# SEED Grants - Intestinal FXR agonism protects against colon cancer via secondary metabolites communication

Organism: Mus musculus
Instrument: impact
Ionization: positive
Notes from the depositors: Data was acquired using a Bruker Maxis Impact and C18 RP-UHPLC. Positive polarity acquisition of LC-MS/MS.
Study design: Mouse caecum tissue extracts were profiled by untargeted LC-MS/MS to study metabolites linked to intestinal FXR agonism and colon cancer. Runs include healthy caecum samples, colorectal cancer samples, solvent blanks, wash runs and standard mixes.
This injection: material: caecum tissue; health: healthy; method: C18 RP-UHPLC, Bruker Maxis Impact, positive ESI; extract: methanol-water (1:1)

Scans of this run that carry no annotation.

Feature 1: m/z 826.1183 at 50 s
146.060 [2]
188.070 [34]
189.073 [3]
205.096 [9]
206.100 [1]
540.009 [2]
622.029 [100]
623.031 [13]
624.037 [2]

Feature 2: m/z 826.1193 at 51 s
146.060 [3]
188.070 [33]
189.073 [4]
205.097 [9]
206.100 [1]
540.004 [2]
622.029 [100]
623.032 [11]
624.039 [2]

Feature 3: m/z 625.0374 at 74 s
289.946 [1]
309.951 [1]
331.954 [3]
351.958 [2]
393.970 [4]
395.968 [1]
413.979 [3]
415.973 [3]
455.988 [3]
457.987 [1]
475.993 [3]
477.989 [5]
478.984 [1]
540.005 [15]
541.010 [4]
558.018 [5]
559.023 [1]
622.029 [100]
623.031 [37]

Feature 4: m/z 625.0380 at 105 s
290.929 [1]
331.955 [2]
351.959 [2]
373.967 [1]
393.971 [4]
413.978 [3]
415.972 [2]
455.986 [3]
457.981 [1]
475.997 [3]
477.989 [6]
540.006 [14]
541.011 [4]
558.017 [5]
559.017 [1]
622.029 [100]
623.032 [37]

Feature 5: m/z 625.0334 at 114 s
125.990 [1]
289.945 [1]
311.950 [1]
331.956 [2]
351.961 [1]
393.968 [4]
413.975 [3]
415.972 [2]
455.986 [3]
457.984 [1]
475.993 [4]
477.992 [6]
478.994 [1]
540.006 [14]
541.011 [4]
558.016 [4]
622.028 [100]
623.032 [31]

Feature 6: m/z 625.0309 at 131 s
289.943 [1]
331.955 [2]
351.960 [1]
393.971 [4]
413.976 [2]
415.974 [3]
455.986 [3]
475.991 [3]
477.989 [5]
478.988 [1]
540.005 [14]
541.009 [4]
558.016 [4]
559.017 [1]
622.029 [100]
623.032 [34]

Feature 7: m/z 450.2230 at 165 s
108.082 [7]
112.115 [7]
124.073 [8]
136.077 [7]
147.046 [7]
149.085 [12]
152.070 [7]
162.091 [100]
163.090 [18]
181.032 [8]
186.107 [8]
188.072 [7]
204.137 [11]
208.095 [7]
226.023 [7]
229.152 [7]
241.031 [7]
254.075 [10]
262.991 [8]
275.178 [19]
284.007 [7]
286.153 [8]
337.141 [9]
339.116 [7]
339.219 [8]
346.123 [10]
361.088 [7]
384.062 [7]

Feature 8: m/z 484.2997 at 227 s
110.069 [15]
120.082 [5]
156.074 [12]
177.183 [5]
203.030 [4]
208.141 [5]
212.152 [5]
215.054 [5]
219.137 [6]
245.126 [6]
270.123 [5]
271.204 [6]
281.115 [5]
299.144 [5]
311.333 [5]
331.216 [5]
355.432 [5]
372.058 [4]
420.287 [9]
438.296 [24]
439.245 [5]
439.301 [8]
440.295 [5]
445.145 [5]
467.292 [6]
481.431 [5]
482.287 [5]
484.304 [100]

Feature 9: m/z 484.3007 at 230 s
83.056 [6]
110.068 [12]
110.095 [9]
156.076 [13]
159.077 [7]
173.138 [6]
190.040 [7]
193.107 [6]
194.123 [8]
208.079 [7]
211.130 [7]
222.146 [6]
257.132 [8]
263.045 [6]
277.148 [6]
317.120 [6]
318.074 [7]
355.012 [6]
355.036 [6]
356.090 [6]
402.143 [6]
432.217 [6]
436.279 [6]
438.290 [17]
439.270 [10]
449.333 [6]
466.285 [16]
484.300 [100]

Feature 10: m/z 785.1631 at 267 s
86.098 [9]
129.100 [11]
159.096 [13]
183.149 [15]
201.129 [10]
388.145 [10]
396.161 [10]
403.242 [80]
404.244 [23]
534.744 [10]
590.168 [17]
591.173 [31]
618.159 [10]
619.160 [24]
620.175 [12]
621.137 [13]
622.135 [13]
633.181 [8]
666.159 [14]
679.399 [8]
696.124 [13]
698.119 [12]
714.129 [10]
739.163 [16]
739.585 [8]
740.159 [14]
767.157 [10]
785.172 [100]

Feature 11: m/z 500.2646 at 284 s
107.085 [3]
110.071 [2]
145.098 [2]
157.099 [2]
159.115 [4]
173.128 [4]
185.133 [3]
187.146 [2]
196.110 [8]
197.119 [36]
198.118 [4]
199.148 [4]
205.119 [2]
210.126 [12]
211.096 [6]
211.133 [100]
212.135 [8]
231.135 [2]
245.152 [3]
335.212 [2]
387.214 [2]
391.188 [2]
409.276 [4]
437.264 [3]
444.291 [3]
455.281 [2]
482.275 [2]
500.261 [16]

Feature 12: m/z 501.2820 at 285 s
105.081 [4]
149.009 [4]
149.138 [6]
159.118 [5]
161.126 [5]
165.054 [4]
171.112 [6]
175.070 [4]
184.105 [6]
185.085 [6]
185.135 [9]
189.124 [5]
197.114 [11]
205.132 [5]
210.091 [6]
210.116 [6]
211.098 [100]
211.137 [16]
212.097 [11]
232.977 [4]
243.130 [5]
327.987 [4]
375.707 [5]
414.272 [6]
443.235 [4]
482.332 [4]
483.124 [5]
499.290 [4]

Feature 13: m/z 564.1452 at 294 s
86.096 [1]
197.131 [1]
212.106 [1]
229.072 [1]
235.093 [1]
265.119 [1]
350.825 [1]
444.124 [2]
446.113 [5]
447.133 [1]
455.899 [1]
491.295 [1]
492.123 [1]
503.140 [5]
504.145 [2]
505.132 [57]
506.136 [18]
507.137 [3]
508.144 [1]
546.135 [1]
547.146 [1]
562.149 [5]
562.350 [1]
564.144 [100]

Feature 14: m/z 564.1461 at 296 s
291.075 [1]
401.188 [1]
444.123 [1]
445.112 [1]
446.119 [8]
447.128 [1]
491.109 [1]
492.131 [1]
503.133 [4]
504.129 [1]
505.020 [1]
505.132 [58]
505.250 [1]
506.135 [24]
507.143 [4]
522.147 [1]
562.154 [5]
562.244 [1]
562.305 [1]
562.353 [1]
564.145 [100]

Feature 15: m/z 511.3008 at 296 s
109.103 [4]
112.079 [4]
136.119 [4]
145.098 [6]
157.094 [4]
159.107 [4]
161.133 [4]
163.115 [5]
185.137 [4]
192.978 [5]
206.161 [4]
209.155 [4]
216.111 [4]
219.060 [4]
224.109 [5]
225.111 [8]
225.163 [5]
236.123 [4]
257.130 [4]
268.095 [4]
354.173 [4]
369.246 [4]
371.087 [4]
409.308 [6]
445.315 [4]
475.331 [4]
481.239 [4]
511.304 [100]

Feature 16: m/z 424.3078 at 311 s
105.071 [3]
119.084 [3]
133.100 [4]
145.099 [4]
147.117 [4]
159.114 [4]
171.117 [3]
173.130 [5]
175.148 [3]
189.158 [2]
199.147 [9]
201.160 [2]
207.135 [3]
211.146 [5]
213.163 [8]
215.178 [2]
227.141 [4]
227.178 [4]
241.192 [3]
245.153 [11]
254.201 [3]
261.185 [3]
273.185 [4]
319.240 [3]
337.253 [6]
355.261 [100]
356.264 [13]
373.272 [9]

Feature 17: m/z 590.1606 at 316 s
409.159 [1]
472.133 [4]
473.135 [1]
517.128 [1]
518.139 [1]
529.153 [3]
530.162 [1]
531.147 [50]
532.150 [17]
533.150 [3]
588.165 [6]
590.159 [100]

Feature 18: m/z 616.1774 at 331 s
498.149 [3]
499.151 [1]
543.145 [1]
555.165 [3]
556.168 [1]
557.163 [40]
557.247 [1]
557.303 [1]
558.166 [14]
559.172 [2]
614.180 [5]
616.175 [100]

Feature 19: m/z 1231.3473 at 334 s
110.067 [2]
136.076 [3]
169.095 [3]
216.100 [3]
235.114 [2]
237.113 [2]
260.154 [2]
329.185 [2]
498.149 [4]
542.134 [3]
571.176 [20]
572.183 [11]
573.184 [3]
597.157 [6]
613.177 [7]
614.180 [5]
615.169 [100]
615.270 [3]
616.171 [48]
617.179 [18]
618.181 [2]
634.190 [2]
799.399 [2]
1213.338 [3]
1214.330 [2]
1215.384 [2]
1229.353 [7]
1231.342 [54]

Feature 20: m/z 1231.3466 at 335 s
86.096 [3]
104.055 [3]
120.081 [3]
129.103 [4]
136.074 [4]
159.090 [3]
191.179 [3]
200.143 [3]
204.086 [10]
219.153 [3]
355.182 [3]
359.187 [3]
383.194 [3]
426.184 [3]
478.228 [3]
498.152 [4]
569.182 [5]
571.181 [15]
572.186 [7]
598.160 [6]
613.182 [6]
615.169 [100]
616.170 [47]
617.177 [12]
1110.042 [3]
1213.345 [3]
1229.351 [4]
1231.344 [42]

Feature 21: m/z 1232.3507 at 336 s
120.083 [12]
129.099 [12]
136.072 [19]
138.056 [12]
171.071 [11]
187.105 [15]
201.124 [11]
204.085 [51]
211.110 [13]
215.142 [19]
216.097 [12]
217.080 [11]
227.104 [11]
297.154 [11]
315.123 [11]
360.148 [11]
529.220 [12]
571.179 [17]
572.180 [11]
573.179 [14]
615.165 [100]
616.171 [91]
617.179 [45]
834.429 [15]
962.198 [13]
1144.551 [11]
1229.351 [11]
1232.340 [40]

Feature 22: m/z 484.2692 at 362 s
84.079 [2]
159.060 [2]
163.075 [2]
173.020 [1]
181.137 [1]
185.123 [2]
196.112 [16]
197.118 [100]
197.163 [2]
197.183 [3]
198.121 [16]
199.114 [3]
200.102 [1]
210.128 [8]
211.133 [96]
212.137 [16]
213.141 [2]
248.952 [1]
257.996 [1]
259.167 [1]
299.257 [3]
317.003 [1]
449.298 [1]
466.255 [2]
469.240 [5]
470.248 [2]
474.801 [1]
484.269 [67]

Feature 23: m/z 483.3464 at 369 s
107.086 [7]
119.085 [7]
148.972 [7]
149.098 [11]
176.068 [7]
183.046 [7]
184.066 [6]
189.004 [7]
193.905 [6]
197.112 [7]
197.136 [6]
199.061 [7]
213.083 [7]
235.047 [7]
264.229 [6]
272.824 [6]
299.257 [7]
300.897 [7]
305.301 [7]
375.915 [8]
379.219 [8]
388.193 [6]
397.483 [7]
428.917 [8]
438.351 [9]
463.197 [7]
467.843 [6]
483.342 [100]

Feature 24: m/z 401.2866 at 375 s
109.099 [3]
113.066 [3]
115.036 [19]
119.987 [3]
131.976 [3]
133.139 [3]
133.969 [3]
141.986 [3]
148.965 [3]
151.979 [6]
159.111 [3]
159.125 [3]
160.029 [3]
162.139 [3]
177.975 [3]
185.974 [3]
202.965 [4]
203.177 [3]
216.890 [3]
237.113 [4]
296.294 [15]
309.244 [8]
331.079 [3]
355.212 [4]
373.179 [3]
386.851 [3]
399.312 [3]
401.286 [100]

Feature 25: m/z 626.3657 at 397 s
98.980 [2]
207.004 [2]
225.020 [2]
243.025 [3]
286.068 [11]
289.944 [3]
292.300 [25]
293.305 [7]
294.310 [2]
310.312 [6]
330.959 [3]
331.956 [2]
351.954 [2]
391.981 [2]
393.969 [2]
476.994 [2]
477.991 [4]
478.985 [2]
534.318 [7]
541.011 [6]
542.013 [5]
558.016 [2]
559.018 [3]
560.019 [3]
622.034 [5]
623.032 [100]
624.036 [35]
626.362 [3]

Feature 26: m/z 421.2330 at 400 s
82.067 [11]
114.907 [7]
120.967 [13]
140.030 [5]
146.981 [17]
161.127 [6]
164.990 [10]
187.141 [6]
193.049 [6]
199.874 [6]
203.041 [8]
221.057 [75]
222.059 [7]
237.086 [5]
246.024 [6]
281.157 [6]
294.238 [6]
321.143 [93]
322.149 [6]
326.094 [7]
326.188 [8]
368.324 [6]
377.209 [7]
387.923 [6]
401.354 [9]
405.833 [6]
419.231 [6]
421.234 [100]

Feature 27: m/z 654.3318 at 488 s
115.972 [3]
140.988 [2]
147.113 [5]
148.120 [4]
184.885 [2]
213.960 [2]
239.042 [3]
265.273 [2]
337.022 [21]
345.202 [3]
351.219 [3]
363.218 [2]
364.224 [3]
393.089 [17]
394.091 [4]
449.146 [3]
469.116 [2]
525.178 [27]
525.258 [3]
526.186 [5]
527.178 [2]
581.176 [3]
581.244 [100]
582.247 [33]
583.245 [4]
637.308 [44]
638.306 [9]
639.314 [7]

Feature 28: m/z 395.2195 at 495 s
116.974 [19]
130.999 [13]
140.985 [11]
142.998 [11]
148.963 [31]
149.009 [16]
153.020 [15]
156.977 [18]
158.994 [12]
161.011 [12]
167.036 [22]
170.995 [34]
173.011 [26]
174.990 [100]
176.985 [30]
177.003 [39]
181.052 [15]
185.010 [32]
187.012 [11]
189.006 [90]
190.006 [11]
191.001 [26]
193.017 [10]
199.027 [29]
203.023 [23]
205.018 [11]
209.084 [14]
349.187 [17]

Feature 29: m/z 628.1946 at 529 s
149.041 [6]
167.055 [9]
207.033 [7]
223.062 [79]
224.062 [14]
225.043 [48]
226.043 [8]
227.036 [6]
267.001 [18]
268.977 [8]
281.050 [12]
282.050 [6]
285.008 [40]
286.009 [8]
299.061 [100]
300.065 [12]
301.064 [7]
303.018 [26]
341.013 [10]
355.069 [83]
356.071 [36]
357.074 [21]
359.025 [36]
360.025 [11]
361.027 [7]
371.099 [13]
373.083 [12]
429.089 [8]

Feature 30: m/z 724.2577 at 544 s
101.072 [2]
222.881 [1]
341.927 [1]
406.213 [1]
415.080 [1]
415.113 [2]
491.652 [2]
549.220 [1]
578.067 [1]
622.171 [2]
627.174 [2]
632.600 [1]
667.203 [7]
668.202 [3]
669.214 [3]
677.229 [2]
679.228 [2]
683.233 [100]
683.466 [2]
683.546 [2]
684.236 [42]
684.386 [2]
685.231 [41]
685.343 [1]
686.237 [17]
687.206 [2]
701.229 [2]
703.236 [1]

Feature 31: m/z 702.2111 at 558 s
149.046 [8]
167.060 [6]
223.064 [37]
224.068 [8]
225.043 [24]
226.048 [6]
266.998 [8]
281.052 [16]
285.009 [29]
286.013 [7]
297.075 [6]
299.062 [51]
300.058 [10]
301.063 [7]
303.021 [20]
341.017 [18]
355.069 [100]
356.070 [30]
357.071 [28]
359.029 [34]
360.028 [13]
361.026 [7]
371.102 [20]
372.095 [8]
373.080 [13]
374.087 [7]
429.091 [15]
430.091 [7]

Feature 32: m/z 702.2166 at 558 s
167.056 [29]
223.063 [48]
224.061 [6]
225.046 [22]
268.979 [11]
281.054 [15]
282.051 [5]
285.010 [30]
286.014 [11]
287.006 [5]
297.081 [7]
298.079 [10]
299.058 [43]
300.060 [9]
301.069 [6]
303.016 [19]
341.014 [11]
342.017 [6]
355.069 [100]
356.069 [30]
357.070 [13]
359.032 [41]
360.028 [15]
361.019 [10]
371.102 [19]
373.081 [8]
429.087 [19]
446.120 [7]

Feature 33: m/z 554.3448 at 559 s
118.032 [12]
144.081 [9]
154.070 [14]
155.076 [8]
156.085 [17]
172.077 [60]
173.082 [9]
216.052 [12]
217.095 [8]
223.114 [7]
231.046 [9]
243.079 [14]
271.092 [8]
310.257 [100]
311.258 [19]
317.100 [39]
318.104 [11]
355.280 [73]
356.286 [15]
372.240 [18]
409.323 [48]
410.330 [11]
436.336 [10]
453.298 [18]
510.352 [12]
551.621 [10]
552.054 [8]
554.343 [54]

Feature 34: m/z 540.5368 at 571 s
95.079 [5]
118.067 [7]
119.090 [7]
121.100 [7]
127.047 [7]
142.025 [8]
233.094 [6]
237.008 [7]
246.231 [6]
263.052 [6]
270.281 [11]
282.276 [49]
283.293 [9]
287.813 [6]
300.290 [25]
301.284 [9]
330.822 [5]
400.273 [8]
408.105 [5]
446.738 [6]
499.265 [5]
538.538 [100]
540.540 [27]

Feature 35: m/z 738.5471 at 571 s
140.066 [6]
176.035 [6]
178.898 [5]
184.071 [39]
184.887 [7]
206.877 [5]
240.135 [5]
278.169 [5]
302.832 [5]
421.836 [6]
498.732 [5]
592.372 [6]
620.483 [5]
656.109 [6]
705.625 [5]
735.591 [7]
736.588 [7]
738.545 [100]

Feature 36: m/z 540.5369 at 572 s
109.113 [7]
121.099 [5]
122.099 [6]
162.994 [5]
184.143 [5]
240.231 [6]
264.270 [5]
282.277 [20]
283.283 [10]
284.290 [8]
286.247 [5]
300.283 [10]
301.293 [8]
327.361 [5]
334.359 [5]
383.013 [5]
499.467 [5]
538.534 [100]
540.542 [16]

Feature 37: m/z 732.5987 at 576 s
101.072 [4]
164.920 [5]
180.033 [4]
184.072 [100]
185.073 [6]
189.165 [4]
200.080 [4]
278.286 [5]
289.130 [10]
443.212 [4]
534.520 [6]
552.530 [14]
552.601 [3]
553.539 [7]
562.339 [3]
591.553 [3]
675.510 [4]

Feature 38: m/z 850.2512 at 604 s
167.054 [11]
223.062 [27]
224.066 [8]
225.043 [10]
239.096 [5]
266.998 [5]
281.053 [10]
285.012 [20]
297.081 [7]
299.062 [46]
300.062 [11]
301.058 [6]
303.017 [8]
341.019 [9]
355.069 [100]
356.069 [35]
357.072 [10]
359.027 [41]
360.029 [17]
361.026 [6]
371.101 [34]
372.098 [9]
373.089 [15]
415.040 [6]
429.091 [28]
430.089 [15]
445.121 [8]
446.122 [5]

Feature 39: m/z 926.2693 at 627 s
167.058 [11]
223.064 [23]
224.062 [13]
225.041 [10]
225.067 [7]
239.093 [6]
281.047 [10]
285.008 [9]
297.078 [11]
299.063 [32]
300.063 [9]
301.060 [10]
355.070 [100]
356.070 [48]
357.067 [19]
359.027 [32]
360.031 [23]
361.021 [13]
371.103 [40]
372.101 [14]
373.089 [16]
374.082 [6]
375.070 [6]
429.087 [49]
430.091 [21]
431.085 [12]
445.119 [11]
446.123 [11]

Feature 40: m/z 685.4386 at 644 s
158.968 [1]
175.126 [1]
180.053 [1]
184.887 [1]
190.900 [2]
191.910 [1]
198.858 [1]
264.262 [1]
283.276 [1]
294.996 [1]
300.283 [1]
304.092 [1]
308.115 [1]
328.786 [1]
358.241 [1]
399.183 [1]
457.314 [1]
459.242 [1]
495.270 [1]
497.267 [1]
562.507 [1]
609.386 [1]
630.942 [1]
683.523 [1]
685.434 [100]

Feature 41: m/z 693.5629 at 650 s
257.015 [2]
257.157 [2]
311.126 [2]
340.987 [2]
345.763 [2]
353.279 [8]
363.290 [2]
409.952 [2]
438.323 [2]
693.562 [100]

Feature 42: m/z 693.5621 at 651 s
98.985 [6]
137.052 [7]
176.064 [9]
188.906 [9]
200.854 [5]
204.915 [5]
225.001 [5]
242.934 [5]
256.821 [6]
268.824 [7]
301.008 [5]
303.940 [5]
329.125 [5]
342.998 [5]
353.253 [5]
404.919 [5]
427.207 [5]
467.248 [7]
469.928 [5]
567.075 [5]
693.561 [100]

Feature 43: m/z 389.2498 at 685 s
80.946 [7]
135.922 [7]
149.013 [7]
162.055 [5]
244.101 [5]
295.063 [6]
329.194 [6]
332.099 [8]
387.182 [6]
387.230 [17]
387.275 [12]
387.354 [6]
389.252 [100]

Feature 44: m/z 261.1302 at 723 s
105.063 [5]
109.083 [5]
133.101 [5]
137.108 [5]
147.091 [4]
160.106 [4]
161.053 [4]
161.094 [5]
164.068 [4]
172.074 [5]
179.122 [6]
181.014 [4]
189.089 [6]
192.116 [4]
198.119 [4]
199.147 [4]
219.124 [7]
220.175 [5]
261.130 [100]

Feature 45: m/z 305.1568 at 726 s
80.946 [8]
138.097 [6]
146.069 [7]
193.139 [6]
207.069 [6]
228.896 [6]
245.060 [8]
303.143 [14]
303.194 [5]
305.156 [100]

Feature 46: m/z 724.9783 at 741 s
84.044 [2]
104.073 [2]
158.095 [2]
248.157 [2]
427.181 [2]
517.995 [3]
560.992 [4]
562.004 [2]
582.013 [11]
599.942 [2]
602.028 [5]
619.932 [2]
622.028 [5]
627.560 [2]
637.957 [2]
663.943 [7]
681.952 [9]
682.965 [2]
683.950 [27]
685.947 [7]
701.962 [100]
702.972 [8]
703.957 [39]
704.958 [7]
711.955 [14]
712.979 [2]
713.957 [7]
724.981 [6]

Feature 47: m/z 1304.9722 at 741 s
126.051 [1]
160.074 [1]
218.064 [1]
231.891 [2]
582.023 [3]
602.019 [1]
622.028 [2]
655.377 [1]
681.940 [2]
683.954 [20]
684.969 [2]
685.970 [3]
686.944 [1]
701.961 [100]
702.964 [7]
703.959 [39]
704.951 [4]
711.956 [8]
712.943 [3]
713.944 [4]
819.243 [1]
826.457 [1]
982.365 [1]
1094.280 [1]
1235.031 [2]
1282.179 [2]
1296.760 [1]
1304.977 [12]

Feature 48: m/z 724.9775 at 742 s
110.072 [2]
493.137 [2]
518.000 [2]
548.294 [2]
557.922 [2]
560.990 [2]
562.019 [2]
582.013 [8]
583.016 [2]
602.020 [7]
619.933 [3]
637.948 [3]
639.941 [2]
661.943 [4]
663.934 [3]
681.953 [13]
682.956 [2]
683.951 [25]
684.268 [2]
684.948 [2]
685.934 [3]
701.961 [100]
702.959 [14]
703.960 [41]
704.976 [3]
711.950 [10]
713.951 [5]
724.974 [3]

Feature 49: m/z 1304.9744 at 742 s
138.055 [3]
203.096 [2]
226.894 [2]
264.877 [2]
290.930 [2]
337.180 [2]
369.915 [2]
419.196 [2]
524.793 [2]
582.023 [2]
602.021 [2]
622.029 [2]
681.955 [3]
683.948 [27]
684.069 [2]
684.959 [2]
685.951 [10]
701.960 [100]
702.960 [16]
703.958 [53]
704.957 [4]
711.956 [12]
712.968 [3]
713.956 [3]
721.956 [2]
1177.642 [2]
1249.307 [2]
1304.976 [33]
